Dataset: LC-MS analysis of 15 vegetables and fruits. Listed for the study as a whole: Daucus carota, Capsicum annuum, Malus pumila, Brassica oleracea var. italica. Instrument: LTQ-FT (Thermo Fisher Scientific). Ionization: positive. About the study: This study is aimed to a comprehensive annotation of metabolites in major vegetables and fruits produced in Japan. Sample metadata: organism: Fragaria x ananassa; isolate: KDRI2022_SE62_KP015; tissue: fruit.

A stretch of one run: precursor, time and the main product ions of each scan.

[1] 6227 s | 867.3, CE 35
Peak	M/Z	rel_int
1	355.0	1.000
2	356.1	0.831
3	357.0	0.660
4	281.0	0.357
5	816.5	0.342
6	370.9	0.321
7	282.0	0.287
8	373.0	0.283
9	343.1	0.253
10	267.0	0.244
11	431.1	0.243
12	372.0	0.238
13	341.0	0.212
14	268.0	0.193

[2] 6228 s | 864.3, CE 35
Peak	M/Z	rel_int
1	355.0	1.000
2	356.1	0.720
3	281.0	0.474
4	267.0	0.404
5	370.9	0.383
6	446.0	0.354
7	341.0	0.280
8	429.1	0.274
9	372.0	0.256
10	444.9	0.255
11	282.1	0.246
12	342.2	0.214
13	504.0	0.206
14	430.0	0.205

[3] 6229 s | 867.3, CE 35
Peak	M/Z	rel_int
1	355.1	1.000
2	357.1	0.745
3	356.1	0.593
4	281.1	0.485
5	371.0	0.401
6	282.1	0.365
7	267.1	0.362
8	447.0	0.274
9	431.0	0.259
10	341.0	0.257
11	446.0	0.247
12	283.2	0.221
13	445.0	0.203
14	372.3	0.201

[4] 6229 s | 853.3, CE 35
Peak	M/Z	rel_int
1	835.6	1.000
2	785.5	0.746
3	381.1	0.711
4	393.3	0.687
5	796.1	0.606
6	425.5	0.600
7	817.5	0.535
8	803.3	0.508
9	725.5	0.474
10	807.5	0.473
11	507.3	0.454
12	729.3	0.447
13	501.1	0.413
14	577.0	0.407

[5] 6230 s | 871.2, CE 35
Peak	M/Z	rel_int
1	373.3	1.000
2	359.3	0.780
3	852.5	0.757
4	803.2	0.589
5	283.0	0.561
6	447.5	0.544
7	812.9	0.489
8	853.8	0.477
9	449.1	0.463
10	508.1	0.435
11	285.2	0.408
12	652.7	0.397
13	793.0	0.394
14	357.9	0.393

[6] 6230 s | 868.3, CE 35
Peak	M/Z	rel_int
1	357.2	1.000
2	356.1	0.422
3	282.1	0.401
4	430.1	0.299
5	445.3	0.295
6	341.0	0.281
7	355.1	0.273
8	818.4	0.254
9	446.5	0.247
10	283.0	0.214
11	817.4	0.213
12	327.1	0.204
13	370.9	0.204
14	269.1	0.193

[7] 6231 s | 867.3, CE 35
Peak	M/Z	rel_int
1	355.1	1.000
2	357.2	0.828
3	356.1	0.656
4	281.0	0.525
5	370.9	0.367
6	267.1	0.364
7	372.2	0.343
8	431.0	0.297
9	341.1	0.285
10	430.1	0.267
11	817.5	0.260
12	447.1	0.237
13	282.2	0.236
14	343.1	0.230

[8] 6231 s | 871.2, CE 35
Peak	M/Z	rel_int
1	853.7	1.000
2	797.0	0.896
3	852.6	0.619
4	402.9	0.548
5	811.7	0.483
6	834.4	0.470
7	418.6	0.469
8	842.9	0.449
9	719.7	0.379
10	360.8	0.373
11	835.1	0.369
12	357.0	0.351
13	753.8	0.349
14	619.2	0.331

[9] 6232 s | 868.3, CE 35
Peak	M/Z	rel_int
1	357.0	1.000
2	355.1	0.896
3	356.1	0.840
4	358.1	0.703
5	431.0	0.516
6	818.1	0.396
7	372.9	0.390
8	282.1	0.377
9	446.0	0.374
10	430.0	0.367
11	268.0	0.342
12	506.1	0.340
13	341.1	0.314
14	281.1	0.312

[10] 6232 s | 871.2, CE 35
Peak	M/Z	rel_int
1	812.7	1.000
2	855.8	0.843
3	786.3	0.540
4	555.5	0.480
5	854.9	0.480
6	813.6	0.470
7	839.6	0.386
8	698.7	0.377
9	699.6	0.368
10	337.4	0.342
11	758.7	0.342
12	477.9	0.314
13	854.1	0.311
14	754.7	0.291

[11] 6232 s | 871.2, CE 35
Peak	M/Z	rel_int
1	853.7	1.000
2	811.7	0.653
3	813.6	0.503
4	783.3	0.350
5	687.8	0.264
6	643.2	0.262
7	281.4	0.237
8	343.1	0.233
9	279.1	0.231
10	598.7	0.207
11	791.7	0.204
12	796.7	0.195
13	788.4	0.192
14	683.5	0.188

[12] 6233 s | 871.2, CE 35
Peak	M/Z	rel_int
1	852.7	1.000
2	813.8	0.583
3	356.8	0.577
4	358.9	0.451
5	839.2	0.395
6	783.9	0.362
7	812.9	0.328
8	372.9	0.318
9	853.7	0.274
10	712.8	0.212
11	532.2	0.202
12	599.3	0.201
13	343.9	0.192
14	784.8	0.186

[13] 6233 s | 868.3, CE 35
Peak	M/Z	rel_int
1	357.1	1.000
2	356.0	0.922
3	358.1	0.833
4	355.0	0.649
5	283.1	0.638
6	281.1	0.617
7	447.0	0.612
8	371.8	0.441
9	371.0	0.432
10	817.5	0.407
11	850.8	0.396
12	282.2	0.361
13	267.1	0.320
14	284.2	0.311

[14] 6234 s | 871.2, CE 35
Peak	M/Z	rel_int
1	855.0	1.000
2	785.5	0.949
3	731.7	0.751
4	658.9	0.688
5	811.5	0.566
6	814.7	0.565
7	809.6	0.548
8	823.2	0.541
9	629.4	0.508
10	784.6	0.502
11	805.7	0.492
12	454.2	0.488
13	626.7	0.480
14	812.9	0.439

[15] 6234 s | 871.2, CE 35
Peak	M/Z	rel_int
1	853.6	1.000
2	811.6	0.830
3	517.4	0.429
4	797.6	0.371
5	786.0	0.339
6	561.5	0.334
7	825.7	0.312
8	741.4	0.309
9	768.1	0.306
10	585.8	0.268
11	739.8	0.263
12	250.9	0.230
13	854.4	0.221
14	838.4	0.220

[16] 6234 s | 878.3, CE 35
Peak	M/Z	rel_int
1	860.6	1.000
2	859.4	0.929
3	757.6	0.879
4	729.9	0.800
5	799.8	0.762
6	817.3	0.755
7	595.4	0.685
8	575.5	0.661
9	355.2	0.630
10	774.8	0.607
11	747.0	0.577
12	768.5	0.513
13	532.6	0.487
14	810.7	0.486

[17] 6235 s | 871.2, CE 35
Peak	M/Z	rel_int
1	811.6	1.000
2	813.8	0.622
3	853.7	0.581
4	358.9	0.428
5	827.6	0.354
6	622.5	0.353
7	591.6	0.352
8	681.4	0.338
9	809.7	0.321
10	335.3	0.294
11	812.8	0.261
12	842.8	0.243
13	783.9	0.217
14	603.4	0.209

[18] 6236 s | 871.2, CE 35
Peak	M/Z	rel_int
1	854.8	1.000
2	812.7	0.684
3	811.7	0.421
4	855.8	0.384
5	813.8	0.335
6	461.6	0.267
7	784.2	0.249
8	657.7	0.236
9	691.6	0.232
10	664.9	0.214
11	757.0	0.197
12	502.6	0.175
13	650.3	0.175
14	822.6	0.172

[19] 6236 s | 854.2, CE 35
Peak	M/Z	rel_int
1	835.6	1.000
2	809.7	0.619
3	765.7	0.594
4	501.3	0.572
5	587.5	0.512
6	591.5	0.445
7	804.5	0.445
8	836.9	0.431
9	723.2	0.424
10	351.2	0.387
11	455.5	0.376
12	703.8	0.371
13	327.4	0.346
14	614.3	0.341

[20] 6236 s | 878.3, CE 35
Peak	M/Z	rel_int
1	817.7	1.000
2	859.7	0.852
3	541.4	0.591
4	591.4	0.500
5	729.5	0.419
6	803.5	0.408
7	877.9	0.408
8	647.5	0.377
9	563.1	0.375
10	393.2	0.345
11	827.7	0.345
12	585.4	0.330
13	773.5	0.321
14	363.4	0.312

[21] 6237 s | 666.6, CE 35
Peak	M/Z	rel_int
1	618.4	1.000
2	649.4	0.949
3	635.4	0.821
4	636.5	0.590
5	593.3	0.552
6	607.4	0.519
7	621.3	0.364
8	407.4	0.363
9	475.4	0.358
10	600.5	0.355
11	395.3	0.347
12	586.4	0.291
13	459.3	0.289
14	479.3	0.281

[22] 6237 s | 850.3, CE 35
Peak	M/Z	rel_int
1	789.5	1.000
2	831.2	0.773
3	832.2	0.768
4	517.1	0.605
5	475.6	0.544
6	636.5	0.481
7	535.4	0.452
8	800.5	0.444
9	791.6	0.418
10	818.7	0.413
11	790.9	0.396
12	647.7	0.388
13	813.8	0.357
14	762.5	0.350

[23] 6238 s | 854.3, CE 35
Peak	M/Z	rel_int
1	565.6	1.000
2	765.4	0.907
3	793.6	0.742
4	836.0	0.701
5	820.8	0.680
6	807.8	0.660
7	786.5	0.615
8	623.0	0.610
9	517.5	0.608
10	409.5	0.589
11	648.6	0.526
12	355.1	0.500
13	809.9	0.494
14	779.5	0.481

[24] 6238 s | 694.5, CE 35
Peak	M/Z	rel_int
1	663.4	1.000
2	607.4	0.057

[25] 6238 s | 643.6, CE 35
Peak	M/Z	rel_int
1	335.4	1.000
2	625.5	0.290
3	336.4	0.186
4	585.6	0.166
5	599.5	0.129
6	323.2	0.094
7	626.5	0.091
8	308.2	0.079
9	281.3	0.071
10	425.3	0.071
11	513.5	0.069
12	399.5	0.067
13	593.9	0.066
14	437.3	0.065

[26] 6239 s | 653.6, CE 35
Peak	M/Z	rel_int
1	383.3	1.000
2	384.4	0.445
3	605.1	0.363
4	623.4	0.344
5	401.1	0.338
6	389.3	0.326
7	355.4	0.240
8	594.4	0.227
9	609.1	0.199
10	608.2	0.194
11	587.7	0.180
12	201.0	0.179
13	369.3	0.177
14	636.7	0.155

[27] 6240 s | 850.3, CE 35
Peak	M/Z	rel_int
1	831.8	1.000
2	832.8	0.405
3	789.8	0.355
4	551.6	0.339
5	731.3	0.339
6	800.7	0.327
7	577.8	0.298
8	732.8	0.290
9	817.4	0.281
10	505.2	0.249
11	295.3	0.243
12	573.3	0.229
13	575.5	0.222
14	487.5	0.191

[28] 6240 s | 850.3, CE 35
Peak	M/Z	rel_int
1	783.5	1.000
2	801.3	0.764
3	765.6	0.655
4	755.4	0.644
5	355.0	0.592
6	665.5	0.388
7	790.6	0.386
8	602.6	0.358
9	802.9	0.335
10	819.6	0.334
11	516.9	0.333
12	769.6	0.315
13	683.6	0.283
14	729.7	0.281

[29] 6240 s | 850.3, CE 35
Peak	M/Z	rel_int
1	791.6	1.000
2	793.6	0.836
3	589.1	0.836
4	789.7	0.800
5	803.6	0.711
6	802.7	0.640
7	519.8	0.599
8	834.6	0.573
9	770.6	0.541
10	807.5	0.518
11	816.1	0.516
12	682.9	0.486
13	553.3	0.456
14	820.7	0.449

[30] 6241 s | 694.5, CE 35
Peak	M/Z	rel_int
1	663.3	1.000
2	607.5	0.058

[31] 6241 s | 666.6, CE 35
Peak	M/Z	rel_int
1	617.7	1.000
2	649.7	0.929
3	607.3	0.642
4	600.6	0.390
5	365.2	0.359
6	445.3	0.353
7	618.7	0.351
8	593.4	0.341
9	403.1	0.246
10	599.6	0.232
11	577.4	0.231
12	636.4	0.228
13	648.8	0.222
14	565.4	0.215

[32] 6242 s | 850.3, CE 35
Peak	M/Z	rel_int
1	831.5	1.000
2	775.9	0.953
3	791.5	0.867
4	615.8	0.731
5	478.1	0.636
6	832.5	0.552
7	659.3	0.499
8	789.2	0.485
9	521.1	0.484
10	604.6	0.475
11	601.2	0.445
12	786.7	0.433
13	619.6	0.433
14	571.6	0.429

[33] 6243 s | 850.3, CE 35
Peak	M/Z	rel_int
1	801.4	1.000
2	783.7	0.699
3	832.4	0.406
4	690.5	0.389
5	833.5	0.383
6	791.6	0.368
7	719.6	0.349
8	765.6	0.334
9	789.9	0.326
10	761.5	0.316
11	806.7	0.291
12	790.6	0.283
13	577.6	0.248
14	519.7	0.240

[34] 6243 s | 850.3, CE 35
Peak	M/Z	rel_int
1	833.6	1.000
2	766.8	0.647
3	802.4	0.628
4	808.0	0.477
5	777.5	0.444
6	791.4	0.441
7	704.0	0.437
8	731.6	0.389
9	721.5	0.355
10	794.7	0.330
11	815.6	0.322
12	589.4	0.317
13	563.5	0.295
14	763.4	0.292

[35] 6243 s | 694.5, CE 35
Peak	M/Z	rel_int
1	663.3	1.000
2	607.3	0.060

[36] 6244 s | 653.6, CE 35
Peak	M/Z	rel_int
1	383.4	1.000
2	635.5	0.471
3	401.2	0.244
4	634.7	0.220
5	593.3	0.208
6	355.3	0.207
7	389.0	0.201
8	333.2	0.189
9	215.1	0.183
10	603.4	0.161
11	621.8	0.149
12	407.2	0.130
13	357.2	0.114
14	371.1	0.109

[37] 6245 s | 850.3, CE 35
Peak	M/Z	rel_int
1	783.5	1.000
2	801.5	0.869
3	832.7	0.711
4	776.6	0.541
5	818.4	0.466
6	745.3	0.436
7	755.6	0.369
8	790.7	0.310
9	792.6	0.282
10	822.7	0.281
11	737.7	0.280
12	814.7	0.270
13	709.5	0.266
14	529.4	0.262

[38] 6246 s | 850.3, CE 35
Peak	M/Z	rel_int
1	833.6	1.000
2	791.4	0.517
3	788.5	0.467
4	355.3	0.453
5	784.6	0.395
6	367.1	0.355
7	701.4	0.345
8	766.5	0.327
9	281.0	0.272
10	473.3	0.268
11	663.5	0.267
12	777.4	0.263
13	272.0	0.258
14	506.0	0.252

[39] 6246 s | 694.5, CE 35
Peak	M/Z	rel_int
1	663.4	1.000
2	664.4	0.741
3	607.3	0.052
4	608.3	0.036

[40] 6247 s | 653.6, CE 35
Peak	M/Z	rel_int
1	383.4	1.000
2	635.3	0.508
3	621.2	0.438
4	593.5	0.384
5	407.1	0.334
6	201.1	0.314
7	389.3	0.274
8	401.4	0.265
9	215.2	0.222
10	373.3	0.210
11	604.4	0.195
12	619.3	0.193
13	355.3	0.182
14	603.3	0.178

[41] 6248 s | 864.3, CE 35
Peak	M/Z	rel_int
1	355.0	1.000
2	281.2	0.555
3	814.5	0.345
4	370.9	0.310
5	429.0	0.284
6	445.0	0.272
7	267.0	0.243
8	341.0	0.224
9	325.0	0.210
10	559.7	0.210
11	502.8	0.208
12	845.6	0.161
13	675.3	0.151
14	819.7	0.147

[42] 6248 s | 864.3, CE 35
Peak	M/Z	rel_int
1	355.1	1.000
2	267.2	0.278
3	370.7	0.268
4	341.1	0.255
5	281.0	0.239
6	503.1	0.224
7	815.2	0.221
8	429.1	0.220
9	445.1	0.213
10	356.0	0.197
11	797.3	0.182
12	372.1	0.168
13	846.5	0.148
14	325.9	0.138

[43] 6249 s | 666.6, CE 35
Peak	M/Z	rel_int
1	617.2	1.000
2	635.1	0.665
3	599.3	0.556
4	648.5	0.418
5	610.4	0.347
6	649.6	0.280
7	621.4	0.225
8	635.7	0.224
9	634.4	0.205
10	571.6	0.188
11	553.4	0.180
12	536.4	0.161
13	535.3	0.160
14	603.4	0.156

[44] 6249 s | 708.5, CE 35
Peak	M/Z	rel_int
1	663.3	1.000
2	607.3	0.150

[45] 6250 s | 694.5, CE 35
Peak	M/Z	rel_int
1	663.3	1.000
2	664.4	0.610
3	607.2	0.054
4	608.4	0.036

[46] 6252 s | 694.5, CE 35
Peak	M/Z	rel_int
1	663.4	1.000
2	664.4	0.586
3	607.3	0.051
4	608.4	0.036

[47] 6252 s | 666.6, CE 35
Peak	M/Z	rel_int
1	634.7	1.000
2	635.4	0.906
3	617.4	0.904
4	610.4	0.689
5	648.4	0.659
6	599.7	0.582
7	609.4	0.470
8	616.6	0.404
9	554.5	0.369
10	581.6	0.323
11	402.7	0.302
12	607.5	0.300
13	591.8	0.285
14	599.0	0.257

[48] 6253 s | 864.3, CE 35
Peak	M/Z	rel_int
1	355.1	1.000
2	280.9	0.673
3	429.1	0.587
4	803.6	0.586
5	445.1	0.563
6	831.4	0.497
7	673.5	0.362
8	845.5	0.360
9	814.6	0.293
10	325.1	0.263
11	763.6	0.261
12	722.7	0.244
13	341.1	0.244
14	267.0	0.236

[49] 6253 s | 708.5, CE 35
Peak	M/Z	rel_int
1	663.3	1.000
2	607.3	0.126

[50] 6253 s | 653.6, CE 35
Peak	M/Z	rel_int
1	383.3	1.000
2	634.9	0.411
3	401.2	0.294
4	635.7	0.280
5	604.2	0.240
6	373.2	0.188
7	389.3	0.173
8	521.2	0.168
9	341.2	0.167
10	218.9	0.162
11	201.1	0.155
12	333.4	0.144
13	424.9	0.139
14	617.3	0.133

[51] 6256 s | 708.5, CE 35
Peak	M/Z	rel_int
1	663.3	1.000
2	607.3	0.139

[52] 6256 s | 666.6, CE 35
Peak	M/Z	rel_int
1	607.4	1.000
2	649.4	0.932
3	618.5	0.817
4	650.4	0.665
5	636.5	0.645
6	519.5	0.586
7	593.4	0.569
8	617.4	0.559
9	579.3	0.524
10	435.3	0.438
11	421.3	0.438
12	609.3	0.435
13	635.4	0.412
14	313.2	0.403

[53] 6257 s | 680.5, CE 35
Peak	M/Z	rel_int
1	649.4	1.000
2	662.6	0.930
3	631.4	0.827
4	661.5	0.728
5	613.5	0.439
6	635.5	0.416
7	648.7	0.345
8	620.7	0.250
9	636.4	0.240
10	418.4	0.227
11	606.3	0.206
12	621.8	0.199
13	623.5	0.191
14	619.6	0.190

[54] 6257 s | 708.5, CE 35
Peak	M/Z	rel_int
1	663.3	1.000
2	664.4	0.658
3	607.4	0.111
4	608.3	0.062
5	659.4	0.034

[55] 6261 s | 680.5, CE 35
Peak	M/Z	rel_int
1	662.4	1.000
2	648.7	0.568
3	613.5	0.421
4	649.5	0.416
5	631.4	0.346
6	661.7	0.340
7	617.4	0.339
8	630.6	0.239
9	369.3	0.216
10	634.6	0.184
11	518.4	0.176
12	606.5	0.164
13	459.4	0.157
14	605.3	0.143

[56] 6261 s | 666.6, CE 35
Peak	M/Z	rel_int
1	649.5	1.000
2	593.4	0.737
3	477.4	0.548
4	618.5	0.494
5	600.5	0.464
6	617.6	0.463
7	537.4	0.446
8	635.5	0.428
9	435.3	0.419
10	607.5	0.402
11	437.2	0.398
12	339.1	0.376
13	311.3	0.374
14	499.2	0.358

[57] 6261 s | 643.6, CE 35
Peak	M/Z	rel_int
1	335.4	1.000
2	336.4	0.349
3	611.4	0.344
4	625.5	0.328
5	585.6	0.287
6	626.4	0.268
7	576.4	0.214
8	529.1	0.190
9	309.2	0.174
10	594.2	0.173
11	541.4	0.168
12	599.6	0.151
13	435.6	0.139
14	624.8	0.133

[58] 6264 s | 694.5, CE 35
Peak	M/Z	rel_int
1	663.3	1.000
2	607.3	0.060

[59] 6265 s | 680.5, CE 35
Peak	M/Z	rel_int
1	649.4	1.000
2	631.5	0.880
3	662.7	0.596
4	662.1	0.544
5	613.4	0.418
6	630.6	0.356
7	634.8	0.330
8	599.5	0.284
9	606.7	0.282
10	458.7	0.276
11	648.6	0.238
12	621.8	0.211
13	617.4	0.194
14	505.4	0.189

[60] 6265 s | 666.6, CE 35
Peak	M/Z	rel_int
1	649.4	1.000
2	636.5	0.552
3	635.6	0.543
4	611.4	0.519
5	618.0	0.485
6	631.5	0.438
7	609.4	0.386
8	461.2	0.362
9	582.5	0.353
10	435.9	0.341
11	329.1	0.260
12	618.6	0.247
13	621.2	0.244
14	593.5	0.244

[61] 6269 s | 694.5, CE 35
Peak	M/Z	rel_int
1	663.4	1.000
2	607.3	0.067

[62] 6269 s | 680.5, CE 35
Peak	M/Z	rel_int
1	631.5	1.000
2	663.6	0.907
3	607.5	0.771
4	375.1	0.612
5	649.4	0.581
6	662.6	0.547
7	403.4	0.485
8	617.3	0.458
9	635.6	0.408
10	613.7	0.368
11	535.5	0.356
12	650.4	0.318
13	625.3	0.290
14	479.3	0.288

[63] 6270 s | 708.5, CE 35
Peak	M/Z	rel_int
1	663.4	1.000
2	664.4	0.556
3	607.3	0.123
4	608.5	0.070

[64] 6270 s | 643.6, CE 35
Peak	M/Z	rel_int
1	335.5	1.000
2	336.5	0.372
3	625.6	0.337
4	599.5	0.186
5	583.5	0.156
6	548.6	0.136
7	513.5	0.128
8	643.8	0.125
9	585.7	0.123
10	374.9	0.117
11	367.2	0.105
12	626.4	0.094
13	266.9	0.093
14	435.4	0.092

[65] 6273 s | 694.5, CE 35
Peak	M/Z	rel_int
1	663.4	1.000
2	607.3	0.062

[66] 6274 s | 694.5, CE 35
Peak	M/Z	rel_int
1	663.4	1.000
2	664.4	0.389
3	607.3	0.060

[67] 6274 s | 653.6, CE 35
Peak	M/Z	rel_int
1	383.3	1.000
2	635.4	0.628
3	593.3	0.302
4	401.3	0.293
5	636.7	0.240
6	604.4	0.211
7	406.5	0.211
8	389.3	0.211
9	214.9	0.193
10	407.3	0.184
11	201.0	0.179
12	603.3	0.166
13	369.3	0.150
14	419.1	0.133

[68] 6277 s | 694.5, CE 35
Peak	M/Z	rel_int
1	663.4	1.000
2	664.4	0.327
3	607.3	0.053

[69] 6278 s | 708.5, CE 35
Peak	M/Z	rel_int
1	663.5	1.000
2	607.3	0.148
3	662.8	0.095

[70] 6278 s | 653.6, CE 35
Peak	M/Z	rel_int
1	383.3	1.000
2	635.5	0.542
3	603.5	0.248
4	389.3	0.242
5	401.4	0.223
6	369.4	0.188
7	593.5	0.181
8	607.4	0.180
9	604.5	0.176
10	355.3	0.164
11	636.6	0.158
12	371.3	0.141
13	431.1	0.140
14	618.6	0.132

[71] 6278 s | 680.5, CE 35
Peak	M/Z	rel_int
1	631.3	1.000
2	663.8	0.878
3	649.3	0.750
4	491.3	0.742
5	613.3	0.596
6	662.9	0.587
7	632.2	0.433
8	624.9	0.429
9	607.0	0.414
10	569.4	0.411
11	445.5	0.373
12	593.2	0.362
13	409.1	0.299
14	311.4	0.289

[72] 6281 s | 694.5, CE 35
Peak	M/Z	rel_int
1	663.4	1.000
2	664.4	0.480
3	607.3	0.050
4	608.4	0.031

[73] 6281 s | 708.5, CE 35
Peak	M/Z	rel_int
1	663.4	1.000
2	607.4	0.147

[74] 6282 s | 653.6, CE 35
Peak	M/Z	rel_int
1	383.3	1.000
2	635.4	0.725
3	401.2	0.291
4	355.3	0.190
5	389.3	0.180
6	215.0	0.154
7	607.5	0.117
8	323.4	0.115
9	603.5	0.107
10	333.4	0.107
11	357.1	0.100
12	201.0	0.100
13	261.1	0.099
14	636.6	0.097

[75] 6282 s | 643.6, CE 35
Peak	M/Z	rel_int
1	335.4	1.000
2	336.4	0.271
3	625.5	0.162
4	585.6	0.119
5	308.4	0.103
6	626.3	0.088
7	583.4	0.085
8	643.5	0.075
9	569.4	0.073
10	599.3	0.072
11	473.6	0.056
12	611.3	0.055
13	487.2	0.047
14	341.3	0.047

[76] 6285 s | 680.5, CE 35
Peak	M/Z	rel_int
1	662.4	1.000
2	661.4	0.494
3	631.5	0.492
4	613.5	0.450
5	649.4	0.445
6	663.5	0.305
7	595.5	0.289
8	365.2	0.237
9	624.3	0.228
10	648.5	0.221
11	634.5	0.209
12	606.4	0.172
13	591.4	0.169
14	644.6	0.158

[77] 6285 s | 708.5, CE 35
Peak	M/Z	rel_int
1	663.3	1.000
2	607.3	0.132

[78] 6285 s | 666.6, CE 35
Peak	M/Z	rel_int
1	649.0	1.000
2	649.7	0.761
3	621.3	0.580
4	409.1	0.506
5	611.5	0.466
6	618.1	0.439
7	636.4	0.381
8	635.6	0.367
9	509.6	0.340
10	565.3	0.323
11	600.2	0.323
12	411.0	0.319
13	493.4	0.315
14	389.4	0.295

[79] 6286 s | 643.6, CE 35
Peak	M/Z	rel_int
1	335.5	1.000
2	625.5	0.304
3	336.5	0.264
4	626.4	0.207
5	555.3	0.130
6	583.4	0.125
7	594.3	0.123
8	321.5	0.110
9	643.7	0.105
10	587.5	0.102
11	607.5	0.098
12	608.4	0.098
13	266.4	0.082
14	434.3	0.076

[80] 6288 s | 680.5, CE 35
Peak	M/Z	rel_int
1	662.5	1.000
2	649.5	0.605
3	631.4	0.515
4	661.7	0.477
5	635.1	0.374
6	648.4	0.361
7	663.5	0.332
8	585.3	0.314
9	606.3	0.255
10	643.9	0.233
11	599.7	0.225
12	603.1	0.217
13	613.7	0.198
14	579.8	0.179

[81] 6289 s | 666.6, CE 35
Peak	M/Z	rel_int
1	649.6	1.000
2	593.2	0.420
3	618.4	0.396
4	311.4	0.278
5	609.6	0.273
6	600.7	0.248
7	555.3	0.240
8	611.5	0.235
9	621.5	0.235
10	648.6	0.183
11	373.5	0.175
12	565.3	0.161
13	607.2	0.157
14	337.6	0.151

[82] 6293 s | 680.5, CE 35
Peak	M/Z	rel_int
1	662.5	1.000
2	631.3	0.490
3	624.4	0.298
4	649.6	0.291
5	661.4	0.265
6	616.5	0.235
7	620.4	0.218
8	648.8	0.193
9	643.8	0.166
10	663.6	0.149
11	617.7	0.141
12	531.2	0.131
13	415.1	0.128
14	585.3	0.120

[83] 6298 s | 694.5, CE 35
Peak	M/Z	rel_int
1	663.3	1.000
2	607.3	0.075

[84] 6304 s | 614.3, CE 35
Peak	M/Z	rel_int
1	567.8	1.000
2	471.3	0.290

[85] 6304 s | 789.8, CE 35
Peak	M/Z	rel_int
1	502.9	1.000
2	711.8	0.347
3	771.4	0.339

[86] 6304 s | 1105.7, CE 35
Peak	M/Z	rel_int
1	979.5	1.000

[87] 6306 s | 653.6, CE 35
Peak	M/Z	rel_int
1	383.5	1.000
2	401.4	0.823
3	201.1	0.432
4	207.1	0.424
5	597.4	0.327
6	215.1	0.323
7	351.0	0.214
8	219.0	0.202
9	289.4	0.184
10	256.1	0.177
11	204.9	0.148
12	384.4	0.128
13	271.3	0.073
14	567.4	0.073

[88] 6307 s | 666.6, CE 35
Peak	M/Z	rel_int
1	610.4	1.000
2	307.4	0.857
3	591.3	0.545
4	209.1	0.451
5	348.8	0.420
6	651.7	0.242
7	621.2	0.226
8	548.1	0.180

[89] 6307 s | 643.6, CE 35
Peak	M/Z	rel_int
1	608.7	1.000
2	351.2	0.630
3	335.0	0.468
4	237.0	0.434
5	295.2	0.423
6	530.6	0.408
7	643.3	0.238
8	625.9	0.117

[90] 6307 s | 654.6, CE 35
Peak	M/Z	rel_int
1	383.2	1.000
2	291.1	0.274
3	622.7	0.269
4	402.5	0.241
5	401.3	0.194
6	257.3	0.193
7	370.4	0.157
8	578.4	0.137
9	373.1	0.094
10	389.3	0.089
11	369.7	0.080
12	194.0	0.076
13	486.4	0.045
14	351.4	0.041

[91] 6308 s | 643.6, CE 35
Peak	M/Z	rel_int
1	566.7	1.000
2	626.8	0.435
3	597.9	0.299
